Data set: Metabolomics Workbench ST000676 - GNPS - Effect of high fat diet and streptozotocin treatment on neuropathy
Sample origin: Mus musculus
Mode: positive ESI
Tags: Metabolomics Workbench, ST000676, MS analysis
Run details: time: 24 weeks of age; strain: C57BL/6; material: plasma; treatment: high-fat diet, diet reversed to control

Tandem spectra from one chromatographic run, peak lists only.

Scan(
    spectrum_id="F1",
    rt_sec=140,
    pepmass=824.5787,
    ions=[(465.236, 14), (487.282, 10), (546.352, 58), (568.333, 5), (824.575, 100)]
)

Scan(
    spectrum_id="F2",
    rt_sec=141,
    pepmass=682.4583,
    ions=[(104.107, 5), (506.290, 2), (524.368, 3), (543.344, 6), (554.336, 43), (554.834, 3), (562.315, 7), (605.202, 2), (622.336, 100), (664.259, 2), (682.455, 15)]
)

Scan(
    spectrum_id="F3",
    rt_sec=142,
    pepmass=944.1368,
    ions=[(104.107, 6), (487.284, 4), (546.352, 35), (547.347, 3), (562.304, 1), (562.326, 1), (786.485, 3), (816.021, 17), (816.519, 4), (840.507, 1), (840.530, 1), (901.468, 1), (941.127, 1), (944.141, 100)]
)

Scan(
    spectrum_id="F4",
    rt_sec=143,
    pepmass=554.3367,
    ions=[(104.108, 15), (162.945, 4), (184.068, 7), (262.084, 5), (377.092, 11), (433.151, 5), (487.273, 7), (487.290, 5), (496.344, 23), (503.257, 4), (506.301, 9), (537.199, 23), (546.354, 41), (554.331, 100)]
)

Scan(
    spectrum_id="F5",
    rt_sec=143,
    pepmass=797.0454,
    ions=[(184.073, 3), (487.278, 14), (506.362, 4), (524.372, 70), (525.379, 2), (546.354, 100), (547.356, 4), (797.037, 17)]
)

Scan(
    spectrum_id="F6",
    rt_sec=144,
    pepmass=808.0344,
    ions=[(487.280, 17), (546.353, 100), (547.358, 4), (808.035, 30)]
)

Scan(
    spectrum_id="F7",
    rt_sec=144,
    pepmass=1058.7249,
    ions=[(524.372, 20), (546.353, 11), (1047.738, 100), (1048.727, 12), (1058.723, 75)]
)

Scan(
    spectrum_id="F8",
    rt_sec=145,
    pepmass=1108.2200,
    ions=[(104.107, 5), (525.373, 4), (546.350, 19), (547.354, 9), (1047.753, 4), (1048.732, 6), (1049.738, 19), (1049.779, 11), (1050.751, 9), (1069.722, 9), (1077.700, 8), (1078.191, 21), (1078.238, 6), (1108.211, 100)]
)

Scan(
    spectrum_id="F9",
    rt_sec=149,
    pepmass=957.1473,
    ions=[(104.107, 4), (487.277, 4), (546.352, 29), (547.358, 2), (616.170, 1), (616.191, 1), (617.170, 4), (674.233, 1), (675.248, 1), (786.474, 2), (816.015, 12), (816.518, 2), (901.451, 1), (957.142, 100)]
)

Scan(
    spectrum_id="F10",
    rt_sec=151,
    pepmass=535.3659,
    ions=[(104.107, 7), (184.073, 9), (341.310, 4), (459.205, 5), (487.278, 33), (490.331, 6), (496.808, 2), (506.355, 6), (506.384, 4), (524.371, 100), (525.365, 5)]
)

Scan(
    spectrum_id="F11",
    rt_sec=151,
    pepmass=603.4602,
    ions=[(321.208, 100), (339.222, 3), (603.462, 94)]
)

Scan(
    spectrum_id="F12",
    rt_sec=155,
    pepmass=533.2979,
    ions=[(119.085, 100), (120.089, 56), (121.090, 13), (133.064, 20), (134.067, 10), (263.128, 10), (264.133, 11), (265.134, 8), (398.202, 7), (398.218, 10), (399.201, 20), (412.179, 8), (413.189, 14), (473.228, 9)]
)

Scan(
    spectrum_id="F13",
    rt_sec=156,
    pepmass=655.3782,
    ions=[(337.024, 2), (393.087, 2), (394.092, 2), (525.181, 5), (526.185, 9), (581.244, 11), (582.246, 27), (637.307, 6), (638.309, 100)]
)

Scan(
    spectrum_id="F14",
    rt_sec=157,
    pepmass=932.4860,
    ions=[(279.159, 2), (581.243, 10), (637.307, 100), (654.333, 53), (932.485, 15)]
)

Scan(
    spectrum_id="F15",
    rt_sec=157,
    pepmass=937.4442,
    ions=[(301.142, 38), (583.384, 4), (637.309, 5), (659.288, 95), (937.442, 100)]
)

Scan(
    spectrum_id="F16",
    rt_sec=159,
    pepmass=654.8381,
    ions=[(337.025, 6), (393.087, 6), (469.116, 4), (525.180, 19), (526.183, 5), (581.242, 62), (582.247, 23), (637.305, 100), (638.310, 73), (654.832, 2)]
)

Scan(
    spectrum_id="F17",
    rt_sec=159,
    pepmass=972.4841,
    ions=[(581.240, 13), (637.304, 100), (638.308, 13), (654.331, 45), (655.333, 4), (972.478, 35)]
)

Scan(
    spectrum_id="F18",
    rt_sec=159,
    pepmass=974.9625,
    ions=[(581.236, 13), (637.304, 100), (638.308, 15), (639.311, 6), (640.314, 3), (654.333, 24), (655.335, 4), (659.286, 65), (660.293, 7), (966.442, 5), (974.960, 87)]
)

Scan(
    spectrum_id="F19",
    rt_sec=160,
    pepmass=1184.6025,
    ions=[(119.085, 2), (307.114, 2), (397.201, 6), (411.179, 3), (531.273, 100), (548.300, 17), (637.304, 6), (654.328, 3), (1184.600, 43)]
)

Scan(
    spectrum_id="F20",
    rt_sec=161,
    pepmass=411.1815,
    ions=[(59.063, 5), (105.069, 8), (133.065, 45), (133.087, 4), (195.120, 13), (196.124, 8), (197.132, 17), (198.119, 7), (309.215, 27), (310.217, 59), (327.215, 4), (370.229, 13), (394.350, 35), (411.185, 100)]
)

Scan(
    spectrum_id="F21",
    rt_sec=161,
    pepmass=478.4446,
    ions=[(88.114, 48), (167.990, 3), (168.003, 1), (371.114, 8), (418.186, 2), (434.199, 4), (450.206, 1), (478.449, 100)]
)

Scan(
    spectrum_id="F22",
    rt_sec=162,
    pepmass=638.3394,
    ions=[(337.023, 7), (338.027, 4), (393.086, 6), (394.089, 5), (469.117, 3), (470.121, 5), (525.181, 10), (526.185, 28), (581.244, 20), (582.247, 100), (621.311, 4), (636.279, 2)]
)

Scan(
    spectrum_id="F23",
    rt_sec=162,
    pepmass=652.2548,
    ions=[(184.073, 29), (579.218, 2), (635.294, 100), (637.305, 4), (643.312, 3), (644.315, 5)]
)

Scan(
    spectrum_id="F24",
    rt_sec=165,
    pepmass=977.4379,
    ions=[(341.240, 3), (341.253, 2), (369.294, 2), (369.307, 2), (553.245, 3), (637.314, 2), (659.287, 73), (660.301, 6), (661.284, 2), (917.418, 4), (933.669, 3), (977.441, 100)]
)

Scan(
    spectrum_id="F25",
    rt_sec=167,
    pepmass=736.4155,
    ions=[(100.112, 6), (184.072, 3), (379.278, 12), (380.283, 14), (617.157, 2), (617.175, 3), (618.164, 5), (618.191, 9), (676.177, 2), (676.244, 3), (676.404, 2), (678.464, 3), (718.430, 2), (736.415, 100)]
)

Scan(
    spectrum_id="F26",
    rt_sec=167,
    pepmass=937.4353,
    ions=[(301.142, 28), (553.264, 2), (659.288, 73), (937.443, 100)]
)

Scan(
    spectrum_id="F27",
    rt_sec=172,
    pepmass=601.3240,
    ions=[(59.062, 3), (69.044, 2), (71.062, 18), (301.140, 10), (323.154, 4), (601.332, 100)]
)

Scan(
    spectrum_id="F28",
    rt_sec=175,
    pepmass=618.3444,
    ions=[(88.076, 3), (88.113, 100), (119.086, 4), (184.079, 2), (263.128, 3), (501.300, 3), (531.275, 25), (558.167, 2), (559.169, 18), (560.366, 15), (616.197, 3)]
)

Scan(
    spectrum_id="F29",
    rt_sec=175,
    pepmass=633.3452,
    ions=[(59.062, 3), (102.126, 5), (103.086, 6), (498.149, 5), (531.268, 2), (555.151, 3), (556.164, 4), (557.162, 2), (560.144, 1), (571.177, 11), (573.150, 2), (615.171, 2), (616.178, 39), (633.347, 100)]
)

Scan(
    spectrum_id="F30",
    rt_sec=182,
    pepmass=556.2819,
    ions=[(159.079, 16), (223.061, 5), (267.001, 5), (268.994, 5), (283.047, 8), (355.064, 9), (356.075, 8), (357.070, 24), (371.099, 11), (372.111, 7), (373.099, 29), (483.189, 6), (539.148, 5), (539.253, 100)]
)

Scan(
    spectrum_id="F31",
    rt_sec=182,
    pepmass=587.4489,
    ions=[(119.089, 12), (136.916, 4), (177.951, 5), (437.186, 30), (505.265, 100), (528.302, 74), (531.242, 57), (546.280, 8)]
)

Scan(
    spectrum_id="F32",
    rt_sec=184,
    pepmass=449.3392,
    ions=[(59.063, 39), (88.108, 2), (89.064, 1), (171.145, 3), (173.033, 2), (301.128, 2), (431.257, 1), (431.368, 6), (432.313, 1), (449.338, 100)]
)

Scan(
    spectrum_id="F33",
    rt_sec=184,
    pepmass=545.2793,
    ions=[(165.030, 3), (183.041, 13), (229.001, 32), (379.108, 10), (435.169, 100), (545.276, 63)]
)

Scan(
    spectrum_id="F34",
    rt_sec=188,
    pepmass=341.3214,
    ions=[(59.063, 93), (85.069, 20), (152.063, 32), (165.072, 21), (167.082, 13), (209.081, 15), (214.949, 12), (247.062, 13), (258.956, 16), (301.138, 100), (323.181, 27), (323.215, 20), (323.239, 40), (324.304, 14)]
)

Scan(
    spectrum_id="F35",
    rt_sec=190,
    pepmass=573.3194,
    ions=[(119.084, 7), (133.063, 4), (133.104, 6), (161.131, 26), (175.116, 3), (263.126, 7), (295.151, 4), (411.189, 3), (511.184, 6), (511.222, 2), (556.302, 4), (556.322, 8), (556.423, 2), (573.322, 100)]
)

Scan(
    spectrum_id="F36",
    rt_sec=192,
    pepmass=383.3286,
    ions=[(301.140, 11), (323.226, 100), (324.230, 4), (341.236, 5), (383.327, 67)]
)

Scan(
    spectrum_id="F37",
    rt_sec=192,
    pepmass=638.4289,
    ions=[(59.062, 14), (184.074, 1), (526.189, 1), (553.259, 1), (582.233, 1), (582.255, 1), (582.282, 1), (597.358, 1), (620.292, 1), (621.311, 8), (621.379, 1), (638.428, 100)]
)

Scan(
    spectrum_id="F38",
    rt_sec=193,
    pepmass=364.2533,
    ions=[(253.252, 4), (254.251, 3), (255.258, 8), (273.269, 2), (323.225, 100), (327.290, 4), (328.296, 3), (329.294, 52), (341.236, 4), (347.307, 37), (364.249, 7)]
)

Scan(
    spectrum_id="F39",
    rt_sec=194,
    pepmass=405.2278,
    ions=[(323.226, 100), (341.240, 5), (345.214, 4), (364.251, 6), (405.229, 25)]
)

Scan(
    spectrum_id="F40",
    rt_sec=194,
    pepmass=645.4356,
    ions=[(301.074, 3), (301.141, 100), (367.281, 11), (645.432, 34)]
)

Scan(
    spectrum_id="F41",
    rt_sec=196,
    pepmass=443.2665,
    ions=[(309.210, 57), (323.227, 58), (324.229, 2), (327.220, 2), (341.237, 2), (383.248, 24), (443.261, 100)]
)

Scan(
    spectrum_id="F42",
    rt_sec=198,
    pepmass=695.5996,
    ions=[(59.063, 4), (350.316, 3), (351.307, 100), (367.275, 2), (580.534, 37), (635.479, 2), (635.506, 5), (695.597, 36)]
)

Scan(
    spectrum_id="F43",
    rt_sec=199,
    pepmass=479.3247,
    ions=[(59.062, 18), (88.113, 26), (89.116, 6), (167.993, 1), (217.121, 1), (309.207, 2), (391.290, 2), (413.268, 1), (419.221, 2), (435.258, 1), (443.372, 5), (444.361, 2), (461.382, 14), (479.325, 100)]
)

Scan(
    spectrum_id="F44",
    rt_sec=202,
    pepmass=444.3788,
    ions=[(59.063, 32), (185.120, 6), (302.143, 2), (309.200, 2), (310.211, 8), (323.227, 5), (324.232, 20), (384.254, 6), (409.330, 2), (409.359, 3), (427.241, 4), (427.273, 3), (427.378, 9), (444.380, 100)]
)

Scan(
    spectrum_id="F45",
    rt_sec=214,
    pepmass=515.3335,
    ions=[(125.108, 3), (301.143, 5), (318.320, 3), (336.340, 2), (354.342, 3), (413.275, 5), (414.256, 3), (414.280, 3), (453.331, 13), (455.315, 2), (471.346, 29), (480.387, 2), (498.324, 3), (515.334, 100)]
)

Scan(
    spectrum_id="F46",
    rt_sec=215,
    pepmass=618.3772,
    ions=[(88.112, 16), (119.088, 1), (413.261, 1), (455.349, 1), (506.198, 1), (531.278, 2), (558.148, 1), (559.163, 9), (560.425, 1), (601.354, 1), (601.396, 1), (601.487, 1), (616.409, 1), (618.378, 100)]
)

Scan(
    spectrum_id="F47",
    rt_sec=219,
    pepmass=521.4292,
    ions=[(59.062, 18), (130.158, 2), (131.079, 2), (184.071, 12), (185.078, 3), (243.090, 2), (301.144, 2), (391.269, 2), (461.376, 2), (463.380, 3), (503.339, 4), (504.307, 5), (504.366, 2), (521.430, 100)]
)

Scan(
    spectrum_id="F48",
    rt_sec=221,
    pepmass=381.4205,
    ions=[(102.129, 12), (103.088, 1), (103.133, 4), (149.026, 1), (186.227, 1), (213.233, 3), (364.335, 1), (381.420, 100)]
)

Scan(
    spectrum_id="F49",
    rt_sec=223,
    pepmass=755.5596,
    ions=[(126.021, 4), (337.254, 6), (355.263, 6), (462.266, 26), (480.277, 100), (498.287, 56), (720.514, 2), (738.530, 43), (755.557, 56)]
)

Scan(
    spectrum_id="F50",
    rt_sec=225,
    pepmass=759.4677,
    ions=[(184.071, 4), (219.172, 22), (220.093, 4), (266.978, 17), (413.256, 3), (483.281, 8), (483.297, 4), (484.283, 7), (501.289, 6), (524.273, 20), (703.307, 4), (742.425, 5), (742.546, 9), (759.468, 100)]
)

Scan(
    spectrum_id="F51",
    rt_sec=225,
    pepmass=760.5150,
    ions=[(148.002, 3), (184.072, 1), (219.176, 1), (484.251, 2), (502.257, 13), (519.200, 1), (520.267, 12), (525.272, 1), (575.248, 1), (631.329, 3), (687.389, 2), (742.490, 1), (742.517, 2), (760.511, 100)]
)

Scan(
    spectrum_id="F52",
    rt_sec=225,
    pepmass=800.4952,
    ions=[(149.022, 17), (150.024, 7), (167.032, 6), (184.073, 8), (279.154, 6), (280.160, 8), (281.172, 6), (391.284, 52), (392.287, 98), (393.290, 47), (409.328, 5), (740.416, 8), (782.515, 6), (800.495, 100)]
)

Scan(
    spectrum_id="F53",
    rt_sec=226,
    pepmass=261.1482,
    ions=[(98.976, 100), (99.979, 32), (105.069, 9), (140.005, 22), (141.001, 5), (158.011, 12), (159.033, 12), (160.001, 78), (201.026, 20), (220.100, 27), (226.112, 28), (244.136, 22)]
)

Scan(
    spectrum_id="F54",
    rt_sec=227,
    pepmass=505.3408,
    ions=[(59.062, 18), (71.091, 2), (133.079, 4), (133.090, 4), (149.026, 7), (177.111, 3), (187.148, 2), (221.136, 2), (280.980, 2), (392.288, 8), (487.432, 2), (496.871, 12), (496.896, 7), (505.341, 100)]
)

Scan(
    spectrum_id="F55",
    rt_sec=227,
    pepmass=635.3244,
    ions=[(163.111, 2), (219.174, 4), (223.051, 1), (241.198, 1), (271.205, 2), (279.113, 2), (335.177, 1), (361.095, 2), (413.262, 1), (417.163, 1), (467.139, 6), (523.200, 11), (579.268, 17), (635.327, 100)]
)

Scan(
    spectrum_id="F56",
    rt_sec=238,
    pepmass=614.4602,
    ions=[(133.064, 2), (177.090, 24), (301.137, 2), (335.125, 3), (336.131, 3), (414.264, 2), (415.235, 5), (463.295, 1), (496.143, 2), (555.161, 13), (555.342, 2), (579.407, 2), (597.393, 3), (614.462, 100)]
)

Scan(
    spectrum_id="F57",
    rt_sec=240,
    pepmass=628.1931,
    ions=[(207.033, 5), (223.062, 23), (266.998, 14), (281.050, 18), (297.083, 10), (341.019, 15), (355.070, 89), (371.101, 100), (429.089, 13), (445.121, 28), (593.155, 11), (611.165, 8), (611.293, 13), (628.196, 93)]
)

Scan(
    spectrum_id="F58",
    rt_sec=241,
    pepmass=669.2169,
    ions=[(59.063, 10), (219.176, 100), (279.096, 12), (279.146, 3), (413.267, 8), (440.821, 3), (540.301, 12), (562.988, 4), (596.379, 44), (616.160, 10), (616.181, 6), (616.207, 3), (628.398, 3), (669.218, 82)]
)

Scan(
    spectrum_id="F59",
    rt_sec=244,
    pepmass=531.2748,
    ions=[(119.086, 22), (133.065, 3), (253.145, 4), (263.134, 2), (397.195, 8), (411.176, 3), (413.264, 4), (414.260, 3), (475.229, 3), (475.289, 4), (486.959, 6), (490.244, 2), (514.429, 3), (531.272, 100)]
)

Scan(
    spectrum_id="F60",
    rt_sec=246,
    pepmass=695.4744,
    ions=[(219.173, 36), (242.112, 4), (460.283, 3), (579.542, 3), (580.536, 100), (622.383, 4), (678.445, 18), (695.474, 42)]
)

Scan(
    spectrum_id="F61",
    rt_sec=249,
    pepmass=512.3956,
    ions=[(155.068, 6), (309.206, 4), (351.251, 4), (399.326, 6), (417.335, 19), (430.244, 6), (435.345, 38), (452.368, 9), (477.233, 6), (477.346, 4), (477.372, 6), (495.241, 5), (495.363, 28), (512.394, 100)]
)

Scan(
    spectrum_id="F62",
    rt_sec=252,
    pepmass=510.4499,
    ions=[(88.114, 1), (119.024, 2), (144.103, 1), (149.022, 2), (184.074, 4), (353.332, 1), (457.447, 2), (475.449, 2), (479.371, 2), (492.351, 1), (493.355, 1), (493.493, 2), (508.841, 1), (510.451, 100)]
)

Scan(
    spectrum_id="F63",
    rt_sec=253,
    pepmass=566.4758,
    ions=[(88.113, 21), (161.133, 2), (175.146, 1), (243.209, 2), (369.351, 64), (479.370, 4), (479.399, 2), (549.428, 1), (566.473, 100)]
)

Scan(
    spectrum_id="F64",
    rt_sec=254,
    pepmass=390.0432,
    ions=[(131.061, 10), (133.068, 25), (149.028, 13), (167.034, 17), (299.304, 24), (311.295, 29), (355.261, 14), (355.285, 26), (355.317, 28), (372.269, 11), (372.320, 11), (373.252, 21), (373.282, 11), (373.322, 100)]
)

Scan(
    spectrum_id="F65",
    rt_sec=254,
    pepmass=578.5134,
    ions=[(123.124, 4), (265.980, 8), (279.227, 6), (280.235, 5), (281.240, 4), (293.249, 9), (301.135, 7), (405.364, 3), (414.278, 12), (460.307, 5), (525.469, 16), (543.472, 32), (561.485, 100), (578.507, 51)]
)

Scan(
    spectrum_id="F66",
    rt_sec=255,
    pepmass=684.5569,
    ions=[(237.164, 3), (341.026, 2), (521.282, 3), (521.308, 4), (543.347, 8), (602.411, 28), (616.168, 6), (624.406, 4), (638.163, 4), (643.290, 10), (667.355, 16), (667.446, 3), (667.538, 17), (684.562, 100)]
)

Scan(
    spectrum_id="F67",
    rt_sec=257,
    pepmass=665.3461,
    ions=[(119.086, 14), (133.064, 12), (235.148, 4), (237.163, 21), (279.120, 9), (411.178, 7), (413.284, 5), (429.179, 4), (441.184, 4), (441.202, 5), (545.254, 10), (607.454, 7), (648.486, 7), (665.345, 100)]
)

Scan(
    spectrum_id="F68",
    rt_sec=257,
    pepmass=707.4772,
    ions=[(88.112, 16), (163.108, 7), (219.173, 49), (317.116, 13), (416.209, 9), (429.241, 52), (578.307, 10), (578.330, 11), (634.369, 9), (634.409, 7), (647.377, 6), (690.399, 6), (690.464, 6), (707.468, 100)]
)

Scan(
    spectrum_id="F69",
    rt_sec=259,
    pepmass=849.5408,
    ions=[(184.072, 7), (219.171, 4), (301.147, 2), (502.206, 2), (514.213, 1), (608.259, 18), (664.300, 1), (664.325, 5), (670.603, 1), (702.383, 1), (720.391, 4), (831.573, 8), (832.536, 2), (849.542, 100)]
)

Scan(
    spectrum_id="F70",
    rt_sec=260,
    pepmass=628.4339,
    ions=[(104.107, 1), (119.085, 2), (133.065, 1), (177.090, 9), (331.294, 1), (350.339, 2), (371.105, 1), (415.236, 2), (423.384, 1), (445.119, 1), (569.354, 14), (611.432, 12), (626.460, 1), (628.442, 100)]
)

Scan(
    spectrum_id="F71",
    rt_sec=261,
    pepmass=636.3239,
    ions=[(563.231, 3), (589.284, 10), (619.294, 100), (636.319, 15)]
)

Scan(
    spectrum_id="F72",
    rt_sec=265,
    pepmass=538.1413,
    ions=[(207.032, 36), (223.063, 100), (281.051, 85), (297.083, 12), (299.062, 22), (397.368, 16), (401.341, 6), (443.358, 5), (480.255, 6), (503.110, 13), (503.374, 12), (520.376, 5), (521.119, 53), (538.147, 49)]
)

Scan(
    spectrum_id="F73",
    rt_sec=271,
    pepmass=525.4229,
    ions=[(59.063, 24), (104.105, 5), (184.072, 19), (185.076, 6), (301.131, 3), (379.355, 4), (413.262, 3), (465.362, 2), (479.377, 6), (484.352, 3), (490.394, 7), (507.355, 8), (507.372, 6), (525.425, 100)]
)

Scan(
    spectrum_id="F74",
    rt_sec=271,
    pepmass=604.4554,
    ions=[(253.212, 2), (334.238, 13), (348.246, 2), (352.242, 3), (352.255, 4), (398.144, 2), (413.271, 7), (441.320, 6), (544.342, 2), (586.451, 31), (587.322, 4), (587.341, 5), (587.416, 3), (604.451, 100)]
)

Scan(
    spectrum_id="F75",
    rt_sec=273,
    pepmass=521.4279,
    ions=[(59.063, 17), (184.073, 9), (360.324, 3), (419.312, 3), (443.346, 3), (444.247, 2), (461.258, 2), (461.289, 2), (461.377, 9), (503.324, 5), (503.384, 5), (503.403, 4), (504.324, 11), (521.433, 100)]
)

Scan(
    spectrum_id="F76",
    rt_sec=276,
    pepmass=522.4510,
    ions=[(88.112, 7), (132.113, 3), (132.136, 7), (165.090, 2), (184.074, 5), (399.355, 2), (427.359, 6), (445.371, 48), (487.377, 100), (504.332, 2), (504.365, 4), (505.386, 9), (522.451, 22)]
)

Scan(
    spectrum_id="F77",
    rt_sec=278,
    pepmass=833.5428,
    ions=[(217.155, 2), (219.174, 6), (417.160, 70), (486.222, 2), (562.338, 2), (592.264, 13), (648.333, 8), (704.390, 8), (742.433, 2), (760.449, 2), (770.512, 2), (773.538, 2), (798.524, 3), (833.544, 100)]
)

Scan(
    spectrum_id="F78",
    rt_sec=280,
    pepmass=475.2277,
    ions=[(147.020, 6), (147.115, 2), (148.023, 3), (149.024, 2), (165.031, 3), (307.039, 3), (362.098, 4), (363.104, 6), (417.160, 3), (418.162, 29), (419.164, 100), (475.226, 73)]
)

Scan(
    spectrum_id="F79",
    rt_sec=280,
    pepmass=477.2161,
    ions=[(159.079, 2), (193.040, 3), (213.162, 4), (215.143, 11), (223.051, 16), (243.175, 5), (271.205, 19), (279.114, 29), (305.034, 16), (335.178, 57), (361.097, 41), (417.159, 100), (477.219, 7)]
)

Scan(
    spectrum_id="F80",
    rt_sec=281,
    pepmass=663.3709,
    ions=[(59.063, 3), (184.074, 4), (185.069, 4), (335.177, 3), (509.188, 4), (565.248, 7), (603.162, 2), (605.322, 9), (607.412, 2), (621.298, 16), (622.302, 16), (622.339, 3), (646.566, 6), (663.369, 100)]
)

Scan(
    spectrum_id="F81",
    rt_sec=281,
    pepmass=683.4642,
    ions=[(59.062, 4), (336.188, 2), (454.118, 3), (510.187, 8), (511.190, 11), (566.237, 3), (567.254, 12), (621.327, 3), (622.311, 16), (623.313, 91), (643.304, 2), (683.465, 100)]
)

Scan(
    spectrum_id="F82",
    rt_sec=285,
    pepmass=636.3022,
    ions=[(219.179, 27), (249.215, 5), (267.218, 11), (334.244, 10), (565.238, 31), (601.434, 4), (601.460, 21), (601.477, 4), (601.502, 15), (619.180, 13), (619.467, 100), (619.500, 58), (621.305, 85)]
)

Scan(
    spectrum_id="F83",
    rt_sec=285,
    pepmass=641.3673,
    ions=[(336.181, 2), (337.184, 2), (455.130, 4), (456.131, 3), (510.186, 4), (511.192, 13), (512.194, 17), (567.254, 7), (568.257, 19), (623.317, 8), (624.319, 100)]
)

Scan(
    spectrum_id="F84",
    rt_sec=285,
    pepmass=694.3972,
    ions=[(74.097, 13), (407.256, 1), (579.532, 34), (621.312, 4), (694.398, 100)]
)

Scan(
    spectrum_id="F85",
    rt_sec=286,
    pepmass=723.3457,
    ions=[(102.127, 16), (103.130, 3), (509.184, 4), (510.187, 7), (565.247, 2), (566.249, 6), (621.310, 23), (622.313, 100)]
)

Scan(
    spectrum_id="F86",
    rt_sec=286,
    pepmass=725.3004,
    ions=[(622.312, 3), (623.320, 5), (624.312, 7), (624.339, 4), (643.291, 100), (684.237, 6), (725.293, 58)]
)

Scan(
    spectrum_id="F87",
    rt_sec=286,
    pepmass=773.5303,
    ions=[(152.073, 1), (153.104, 3), (153.139, 7), (184.072, 8), (185.076, 2), (191.144, 8), (219.174, 34), (621.317, 1), (622.312, 2), (643.291, 2), (755.536, 2), (756.509, 12), (756.541, 2), (773.531, 100)]
)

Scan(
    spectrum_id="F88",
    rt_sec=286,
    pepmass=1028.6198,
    ions=[(391.282, 3), (509.184, 3), (565.245, 6), (621.310, 100), (638.337, 43), (1028.614, 13)]
)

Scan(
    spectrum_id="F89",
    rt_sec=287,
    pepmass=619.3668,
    ions=[(334.239, 14), (334.258, 8), (335.246, 14), (349.260, 9), (352.259, 17), (431.136, 16), (509.185, 19), (560.189, 13), (565.262, 46), (584.474, 20), (601.474, 100), (602.388, 8), (602.477, 13), (617.194, 8)]
)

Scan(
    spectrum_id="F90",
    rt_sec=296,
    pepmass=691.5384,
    ions=[(184.072, 7), (301.140, 30), (413.267, 100), (691.538, 32)]
)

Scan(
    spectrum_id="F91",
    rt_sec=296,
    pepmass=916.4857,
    ions=[(279.158, 9), (509.186, 3), (565.249, 8), (621.311, 100), (638.337, 45), (916.491, 16)]
)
